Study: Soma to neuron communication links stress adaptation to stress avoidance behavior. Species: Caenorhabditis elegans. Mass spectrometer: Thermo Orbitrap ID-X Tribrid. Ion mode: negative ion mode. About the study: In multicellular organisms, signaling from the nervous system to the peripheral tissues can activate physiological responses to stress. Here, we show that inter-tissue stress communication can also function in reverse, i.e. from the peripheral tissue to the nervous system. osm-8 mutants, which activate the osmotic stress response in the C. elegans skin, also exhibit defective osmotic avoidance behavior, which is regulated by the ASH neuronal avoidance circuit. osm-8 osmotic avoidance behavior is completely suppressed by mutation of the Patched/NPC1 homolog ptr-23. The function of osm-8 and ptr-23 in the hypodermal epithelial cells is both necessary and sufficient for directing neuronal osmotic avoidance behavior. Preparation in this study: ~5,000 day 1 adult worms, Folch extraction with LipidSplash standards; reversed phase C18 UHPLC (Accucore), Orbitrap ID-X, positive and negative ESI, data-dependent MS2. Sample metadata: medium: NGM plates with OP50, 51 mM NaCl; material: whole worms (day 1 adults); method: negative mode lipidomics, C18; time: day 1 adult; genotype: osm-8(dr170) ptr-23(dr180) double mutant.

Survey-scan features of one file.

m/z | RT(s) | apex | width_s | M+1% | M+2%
547.276 | 394 | 9.2e4 | 384 | - | -
884.499 | 394 | 7.7e4 | 11 | - | -
499.327 | 394 | 4.5e4 | 31 | - | -
479.447 | 394 | 4.2e4 | 17 | - | -
477.307 | 394 | 4.2e4 | 21 | - | -
870.528 | 395 | 2.3e5 | 9 | 48 | -
587.489 | 395 | 1.6e5 | 6 | - | -
325.311 | 395 | 1.5e5 | 32 | 29 | -
896.565 | 395 | 1.4e5 | 12 | 50 | -
872.543 | 395 | 1.2e5 | 12 | 72 | -
333.192 | 395 | 9.5e4 | 492 | - | -
290.132 | 395 | 6.4e4 | 62 | - | -
483.332 | 395 | 5.6e4 | 107 | - | -
353.306 | 395 | 5.1e4 | 66 | - | -
280.236 | 395 | 5.1e4 | 50 | - | -
603.302 | 395 | 4.4e4 | 27 | - | -
327.108 | 395 | 4.0e4 | 29 | - | -
499.364 | 395 | 4.0e4 | 8 | - | -
382.340 | 395 | 4.0e4 | 6 | - | -
309.280 | 397 | 3.4e5 | 9 | 18 | -
477.270 | 397 | 1.3e5 | 583 | - | -
311.295 | 397 | 1.2e5 | 12 | - | -
383.171 | 397 | 7.0e4 | 18 | - | -
575.344 | 397 | 6.3e4 | 17 | - | -
390.312 | 397 | 6.1e4 | 166 | - | -
289.998 | 397 | 5.9e4 | 12 | - | -
485.312 | 397 | 5.8e4 | 20 | - | -
946.559 | 397 | 5.7e4 | 9 | - | -
559.349 | 397 | 5.2e4 | 56 | - | -
545.333 | 397 | 5.1e4 | 26 | - | -
401.291 | 397 | 5.0e4 | 91 | - | -
331.213 | 397 | 4.9e4 | 17 | - | -
289.993 | 397 | 4.5e4 | 18 | - | -
497.348 | 397 | 4.4e4 | 8 | - | -
483.369 | 397 | 4.3e4 | 32 | - | -
399.311 | 397 | 4.2e4 | 11 | - | -
499.291 | 397 | 3.9e4 | 43 | - | -
511.400 | 397 | 3.9e4 | 15 | - | -
605.318 | 398 | 4.7e4 | 143 | - | -
270.215 | 398 | 4.3e4 | 35 | - | -
